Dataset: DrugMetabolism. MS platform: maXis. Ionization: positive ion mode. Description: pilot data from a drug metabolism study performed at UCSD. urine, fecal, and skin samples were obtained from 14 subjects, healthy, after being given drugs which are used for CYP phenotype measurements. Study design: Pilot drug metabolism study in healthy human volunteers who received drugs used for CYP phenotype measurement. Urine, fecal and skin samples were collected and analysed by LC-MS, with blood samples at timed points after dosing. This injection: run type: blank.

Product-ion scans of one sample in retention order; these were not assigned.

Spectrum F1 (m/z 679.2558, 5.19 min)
-----
87.0531=3
237.0059=3
249.8935=3
337.1036=49
338.1163=10
365.1362=100
366.1401=37
374.2530=3
389.2912=4
505.0070=3
-----

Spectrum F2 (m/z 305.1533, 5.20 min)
-----
105.0264=7
107.9622=6
148.0204=5
206.9160=5
218.0056=5
227.9991=5
305.1577=100
-----

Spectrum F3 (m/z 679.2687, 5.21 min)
-----
175.0557=4
194.9997=3
337.0763=7
337.1056=39
338.1053=23
339.1199=4
365.1384=100
366.1381=29
367.1968=4
677.5164=3
-----

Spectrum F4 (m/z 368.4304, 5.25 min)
-----
125.1296=5
244.1054=9
265.0918=5
322.1530=7
366.1410=67
368.4253=100
-----

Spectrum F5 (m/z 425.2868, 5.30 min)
-----
151.9738=8
152.9838=7
173.0076=10
239.0846=6
265.2496=11
282.8205=6
332.2189=7
365.1187=12
409.1055=9
425.2898=100
-----

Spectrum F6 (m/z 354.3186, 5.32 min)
-----
75.0203=6
95.0082=7
121.0960=7
201.1612=10
284.9873=9
295.2840=9
313.2963=36
331.3031=100
332.2949=12
354.3167=25
-----

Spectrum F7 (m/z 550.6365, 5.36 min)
-----
101.0495=71
141.1631=43
205.1115=47
219.0600=76
298.3529=94
337.1106=71
338.1121=100
374.7933=59
404.0360=57
480.9484=49
-----

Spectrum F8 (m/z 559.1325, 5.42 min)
-----
123.0349=2
225.0389=2
227.0350=1
299.0710=2
333.2916=2
357.0892=2
373.1048=2
507.8406=2
518.9073=2
559.1322=100
-----

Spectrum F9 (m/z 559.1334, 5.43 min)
-----
115.0769=1
223.0577=1
299.0858=1
338.1029=2
355.0743=3
357.0703=2
372.1015=2
373.1002=3
375.0791=1
559.1317=100
-----

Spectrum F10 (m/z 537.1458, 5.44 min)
-----
223.0596=25
225.0434=19
225.0599=19
285.0078=20
286.0137=19
355.0685=100
356.0774=31
371.1005=47
372.1063=24
373.0885=13
-----

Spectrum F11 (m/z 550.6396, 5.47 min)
-----
242.1086=2
284.2462=2
327.9369=3
332.9320=2
337.1068=4
395.8185=3
419.0565=3
465.2569=3
548.4166=4
550.6315=100
-----

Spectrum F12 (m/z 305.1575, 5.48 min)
-----
135.9257=5
138.0016=6
249.1367=6
249.1917=7
252.8928=6
257.1909=5
303.1571=5
305.1564=100
-----

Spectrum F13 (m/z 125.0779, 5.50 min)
-----
124.0828=100
124.1084=7
125.0795=51
-----

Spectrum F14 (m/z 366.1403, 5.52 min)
-----
141.0296=4
162.9007=4
167.0704=4
201.0142=5
238.1487=3
243.0950=14
311.1482=5
364.1851=3
364.2693=3
366.1402=100
-----

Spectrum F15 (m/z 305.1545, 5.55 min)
-----
148.1198=4
167.9913=6
185.0341=4
230.8671=4
240.0449=3
303.1174=4
303.1880=5
305.1577=100
-----

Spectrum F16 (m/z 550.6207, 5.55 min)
-----
234.8968=3
298.3557=4
337.1114=7
338.1208=3
348.1591=2
492.1960=3
505.0638=2
548.0955=3
548.2512=2
550.6289=100
-----

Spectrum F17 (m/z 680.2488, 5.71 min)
-----
125.0489=2
252.2764=3
337.1031=53
338.1074=12
347.1817=2
365.1358=100
366.1406=28
395.0438=2
484.0135=2
677.5737=2
-----

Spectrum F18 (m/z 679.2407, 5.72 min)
-----
337.1044=37
338.1125=11
365.1367=100
365.7156=4
366.1422=25
367.1376=3
393.2545=2
424.9597=2
434.1168=2
677.4840=2
-----

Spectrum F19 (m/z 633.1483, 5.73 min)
-----
158.0113=2
225.0403=3
299.0836=2
356.0736=3
357.0666=4
372.1003=2
373.1048=4
374.1014=5
475.1989=4
633.1494=100
-----

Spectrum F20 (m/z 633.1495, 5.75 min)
-----
223.0617=4
225.0476=2
337.1082=3
355.0654=2
357.0685=3
371.0963=3
372.1021=3
373.0940=4
374.1007=4
633.1501=100
-----

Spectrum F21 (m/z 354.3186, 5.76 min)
-----
95.0128=14
149.0986=11
153.1090=16
163.1193=13
296.2842=11
313.2904=45
331.3027=100
332.3081=18
349.3152=38
354.3211=77
-----

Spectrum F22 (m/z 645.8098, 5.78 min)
-----
108.0812=23
117.0987=8
152.9988=8
157.1153=7
175.1347=13
176.1313=7
233.1710=17
337.1058=100
349.2586=7
643.5872=20
-----

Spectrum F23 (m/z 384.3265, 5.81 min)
-----
153.0887=7
199.0079=7
209.0803=7
258.0087=7
297.3097=9
299.0481=8
306.9460=8
366.9133=10
382.1352=8
384.3274=100
-----

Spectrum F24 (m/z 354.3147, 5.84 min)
-----
113.0726=14
131.0835=16
150.1061=16
295.2824=17
313.2893=29
331.3025=100
331.9322=12
332.3096=52
349.3141=17
354.3181=48
-----

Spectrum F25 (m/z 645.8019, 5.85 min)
-----
108.0825=10
117.0874=15
137.1008=9
337.1057=100
338.1120=6
377.2470=6
392.3022=7
483.3569=6
643.4011=6
643.5902=15
-----

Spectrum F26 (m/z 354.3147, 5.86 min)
-----
95.0084=30
99.0582=8
147.0811=18
154.1654=9
313.2930=30
314.2912=24
331.3029=100
332.3076=14
349.3220=16
354.3196=53
-----

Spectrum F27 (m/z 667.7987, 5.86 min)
-----
101.0687=39
189.1584=37
233.1772=38
312.1107=35
337.1092=100
355.0713=35
429.0970=37
493.2987=41
643.5922=65
665.3320=61
-----

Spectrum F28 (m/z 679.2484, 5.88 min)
-----
165.1261=2
227.1615=2
337.1042=47
338.1021=7
365.1368=100
366.1381=26
367.1394=6
399.2281=2
530.4182=2
639.9461=2
-----

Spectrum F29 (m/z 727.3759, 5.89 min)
-----
99.0788=6
282.2729=7
337.1024=100
338.1095=34
423.2748=6
427.8033=6
648.2182=7
685.4312=12
706.7614=6
725.8333=7
-----

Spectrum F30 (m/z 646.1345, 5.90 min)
-----
87.0393=14
117.0885=18
175.1301=28
204.1527=7
231.1221=9
233.1804=14
291.2166=10
337.1031=100
497.0523=7
643.2948=8
-----

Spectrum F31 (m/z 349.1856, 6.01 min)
-----
127.0744=5
137.0856=5
177.0841=7
231.9991=4
261.0628=5
306.2546=10
335.1171=6
347.1699=8
349.1852=100
-----

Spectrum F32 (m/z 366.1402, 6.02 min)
-----
137.1322=6
149.0118=6
185.8801=5
237.1037=5
237.2197=5
243.0979=11
291.1298=5
304.9827=5
306.8089=6
366.1398=100
-----

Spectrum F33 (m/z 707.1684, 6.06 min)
-----
299.0604=7
337.1068=6
357.0646=6
365.1347=51
366.1400=11
371.0980=6
372.1002=5
373.1051=7
447.1283=7
707.1683=100
-----

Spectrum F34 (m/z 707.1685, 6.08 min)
-----
299.0613=5
337.1029=9
355.0652=6
365.1359=92
366.1405=15
367.1418=6
372.1115=9
373.1081=7
431.0919=6
707.1638=100
-----

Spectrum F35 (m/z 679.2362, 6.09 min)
-----
337.0455=1
337.1064=42
338.1061=9
339.1045=3
351.2276=1
365.1365=100
365.2542=2
366.1396=21
367.1421=3
677.4657=2
-----

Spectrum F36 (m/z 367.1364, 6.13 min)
-----
123.0386=1
149.1373=2
151.0259=1
279.1600=1
292.1533=1
326.3080=2
352.2750=2
365.0642=1
365.1360=100
365.4113=2
-----

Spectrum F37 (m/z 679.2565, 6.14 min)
-----
154.9990=2
273.1917=2
337.1071=48
338.1129=10
347.0997=2
365.1358=100
366.1417=23
367.1443=4
554.8777=2
677.5638=7
-----

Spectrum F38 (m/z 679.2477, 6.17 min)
-----
157.1006=2
273.1922=2
337.1041=48
338.1084=15
342.2223=3
365.1365=100
366.1366=27
447.2998=2
496.8550=2
677.5731=3
-----

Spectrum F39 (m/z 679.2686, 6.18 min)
-----
312.1843=2
313.2149=2
337.1045=37
338.1116=10
365.1352=100
366.1387=18
367.1433=2
505.3385=3
676.7912=2
677.4504=2
-----

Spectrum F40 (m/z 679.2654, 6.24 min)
-----
215.1498=2
313.2042=3
337.1033=46
338.1073=13
365.1362=100
366.1368=13
409.2656=2
467.3136=2
611.5034=2
677.5851=3
-----

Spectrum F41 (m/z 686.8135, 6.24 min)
-----
175.1331=25
241.8206=32
325.0775=27
337.1090=100
371.2521=25
416.2404=25
621.4064=27
666.6366=45
684.6138=45
684.6432=46
-----

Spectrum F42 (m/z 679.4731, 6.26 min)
-----
137.0993=2
195.8053=2
337.1068=61
338.1106=20
339.1110=2
365.1367=100
366.1397=18
367.1451=3
409.2676=3
438.7950=2
-----

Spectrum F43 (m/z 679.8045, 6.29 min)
-----
228.8191=3
305.8796=3
337.1049=50
338.1040=12
365.1354=100
366.1387=28
367.1510=5
409.2666=3
413.0364=3
677.4554=3
-----

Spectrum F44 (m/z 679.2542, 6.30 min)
-----
247.8302=3
292.0697=3
337.1039=52
338.1073=9
339.1124=4
365.1354=100
366.1378=28
367.1420=5
409.2688=3
505.3183=3
-----

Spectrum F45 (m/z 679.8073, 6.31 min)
-----
186.1202=4
337.1036=50
338.1075=6
339.1064=4
365.1362=100
366.1436=31
367.1529=5
380.2428=4
380.7530=3
438.2868=4
-----

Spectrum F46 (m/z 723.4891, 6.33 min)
-----
439.2008=32
495.2664=18
551.3271=37
552.3317=14
607.3915=27
608.3861=23
663.4529=100
664.4540=59
665.4632=12
685.4353=24
-----

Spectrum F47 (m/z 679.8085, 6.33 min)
-----
115.0719=3
158.1244=3
265.2495=3
337.1032=49
338.1100=13
365.1349=100
366.1415=19
367.1468=3
438.7896=4
496.8365=4
-----

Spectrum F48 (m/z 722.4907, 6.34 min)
-----
439.2012=11
495.2647=28
551.3295=29
552.3357=9
607.3932=56
608.3955=22
663.4558=100
664.4575=51
665.4602=10
685.4353=30
-----

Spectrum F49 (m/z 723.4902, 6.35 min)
-----
495.2661=19
551.3276=30
552.3337=11
607.3930=37
608.3944=16
663.4539=100
664.4585=49
665.4634=14
685.4348=40
686.4371=7
-----

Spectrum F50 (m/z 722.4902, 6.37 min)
-----
439.2035=9
495.2666=21
551.3282=35
552.3323=12
607.3904=42
608.3965=21
663.4531=100
664.4602=45
665.4559=15
685.4351=24
-----

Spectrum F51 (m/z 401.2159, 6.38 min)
-----
163.0733=15
299.1594=15
337.9929=11
347.9897=13
352.6807=100
353.1789=37
353.6815=45
378.0027=11
389.7053=17
399.3067=37
-----

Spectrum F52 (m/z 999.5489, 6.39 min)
-----
87.0316=3
159.1342=2
175.1305=4
204.1532=2
337.1050=100
338.1079=26
685.3416=2
685.4327=14
686.4429=10
997.6934=2
-----

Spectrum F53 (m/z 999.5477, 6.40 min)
-----
117.0883=2
159.1413=2
175.1330=2
337.1044=100
338.1083=22
339.1062=3
685.4363=17
686.4424=6
687.4476=4
999.5423=2
-----

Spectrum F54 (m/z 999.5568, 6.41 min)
-----
137.1040=4
175.1305=2
335.1795=2
337.0609=3
337.1054=100
338.1077=23
339.1046=3
339.1418=3
685.4309=17
686.4404=7
-----

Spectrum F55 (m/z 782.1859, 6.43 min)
-----
124.0837=42
301.2263=19
337.0926=27
338.1010=21
355.0759=19
357.0662=37
371.0999=33
607.3995=24
663.4513=37
782.1868=100
-----

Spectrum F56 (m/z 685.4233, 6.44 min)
-----
117.0910=40
173.0821=48
337.1009=100
362.2567=51
383.1785=40
409.2716=43
552.3433=40
670.6451=41
679.4476=40
679.4987=40
-----

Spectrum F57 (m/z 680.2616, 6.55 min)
-----
298.2705=2
337.1055=52
338.1095=9
339.1364=2
365.1366=100
366.1390=22
367.1413=4
380.6958=1
389.3248=1
663.4529=2
-----

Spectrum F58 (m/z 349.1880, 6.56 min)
-----
105.0323=72
155.0851=64
161.0820=72
171.1383=78
234.9269=69
264.9992=61
306.0612=61
325.1926=100
332.1292=61
347.1748=56
-----

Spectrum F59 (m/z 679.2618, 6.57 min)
-----
160.9773=2
291.2280=2
331.2259=3
337.1050=46
338.1119=14
365.1365=100
366.1404=18
367.1354=3
496.3291=3
583.9138=2
-----

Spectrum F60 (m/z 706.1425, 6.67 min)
-----
99.0761=5
217.1052=4
223.0962=3
244.1564=4
267.1806=4
365.0907=6
365.1354=100
366.1382=28
367.1468=4
665.9496=4
-----

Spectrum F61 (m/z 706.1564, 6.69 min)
-----
99.0782=4
117.0869=5
205.0886=4
338.1016=5
365.1353=100
366.1343=9
396.9552=7
650.4006=5
664.0605=5
706.1473=11
-----

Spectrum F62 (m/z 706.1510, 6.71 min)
-----
167.1026=5
175.1364=6
177.0190=5
283.2630=7
330.2255=6
365.1375=100
366.1399=29
386.2182=5
526.7721=5
706.1461=26
-----

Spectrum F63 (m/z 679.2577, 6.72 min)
-----
108.0816=1
243.0952=2
291.2250=2
335.1606=3
337.1058=45
338.1122=8
339.1053=3
365.1365=100
366.1403=23
367.1469=2
-----

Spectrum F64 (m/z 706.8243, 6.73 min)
-----
117.0943=4
215.1429=4
225.1093=4
292.2177=4
365.1359=100
366.1451=7
367.1418=6
461.2546=4
671.0655=4
704.6947=5
-----

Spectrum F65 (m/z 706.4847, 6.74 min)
-----
108.0824=7
175.1333=8
233.1792=8
291.1762=7
305.8706=7
338.1181=7
365.1357=100
366.1424=19
703.3484=8
706.4860=40
-----

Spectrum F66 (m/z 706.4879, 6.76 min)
-----
213.7835=5
247.8308=4
365.1361=100
366.1364=10
367.1463=5
438.3095=5
574.3889=4
661.4360=4
704.8314=7
706.4811=40
-----

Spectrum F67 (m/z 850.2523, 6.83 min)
-----
223.0616=35
297.0826=36
299.0530=30
355.0732=100
356.0667=21
371.1021=71
373.0990=24
429.0930=33
445.1256=36
446.1167=37
-----

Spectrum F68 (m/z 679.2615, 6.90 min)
-----
137.1039=2
187.0953=2
200.1033=2
337.1045=50
338.1075=9
339.1018=2
365.1370=100
366.1385=31
367.1423=4
677.5866=2
-----

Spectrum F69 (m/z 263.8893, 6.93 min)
-----
218.1364=6
226.9996=5
234.8897=12
241.0356=7
245.8622=6
252.9069=10
253.9044=12
258.8884=7
262.1312=100
263.8881=9
-----

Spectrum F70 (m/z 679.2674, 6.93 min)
-----
95.0463=1
207.8612=1
244.1029=2
337.1057=32
338.1107=7
339.1123=2
365.1362=100
366.0967=2
366.1384=14
367.1423=5
-----

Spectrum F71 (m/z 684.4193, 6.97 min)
-----
117.0880=52
365.1329=25
366.1385=52
513.2640=33
569.3221=42
570.3182=31
625.3832=100
626.3944=31
681.5657=99
682.5804=25
-----

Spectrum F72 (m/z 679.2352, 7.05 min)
-----
276.2046=2
283.2716=2
337.1058=44
338.1114=6
365.1370=100
366.1398=27
367.1401=4
368.1429=3
574.8698=2
663.4619=2
-----

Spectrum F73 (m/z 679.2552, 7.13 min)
-----
337.1052=56
338.1090=15
339.1189=2
365.1382=100
366.1387=33
367.1400=3
393.0184=2
607.3926=2
628.5432=2
630.0255=2
-----

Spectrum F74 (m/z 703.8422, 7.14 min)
-----
108.0828=13
115.9590=8
117.0854=10
224.1705=12
337.1118=6
365.1340=100
366.1389=17
385.2358=7
599.0528=6
657.0073=7
-----

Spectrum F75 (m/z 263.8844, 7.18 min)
-----
161.9933=6
193.9773=6
217.0512=8
217.2006=7
219.1664=6
221.1460=8
245.8767=6
262.0929=6
262.1320=100
263.8852=6
-----

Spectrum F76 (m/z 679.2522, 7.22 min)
-----
187.1002=2
216.0191=2
337.1065=52
338.1097=7
339.1091=2
365.1357=100
366.1382=16
615.0843=3
670.9880=2
677.5223=2
-----

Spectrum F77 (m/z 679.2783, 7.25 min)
-----
97.0591=2
215.0319=2
337.1044=48
338.1075=8
365.1355=100
366.1415=20
366.1999=2
367.1393=2
664.4670=2
677.4509=2
-----

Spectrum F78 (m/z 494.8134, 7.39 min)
-----
318.7910=43
324.8100=14
325.8062=16
336.7996=19
337.1060=16
363.7903=19
381.7983=30
469.7916=17
471.7972=28
489.8041=100
-----

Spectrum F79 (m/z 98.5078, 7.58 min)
-----
77.9945=11
86.0013=6
86.9987=100
90.9406=5
96.0049=46
96.0599=8
97.0065=5
-----

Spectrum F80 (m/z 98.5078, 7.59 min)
-----
86.9984=95
90.9427=7
96.0050=100
-----

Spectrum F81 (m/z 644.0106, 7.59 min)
-----
266.9048=6
291.9976=7
371.2437=5
465.0820=6
488.9130=7
566.9053=6
578.5544=6
584.3829=5
611.6400=6
644.0101=100
-----
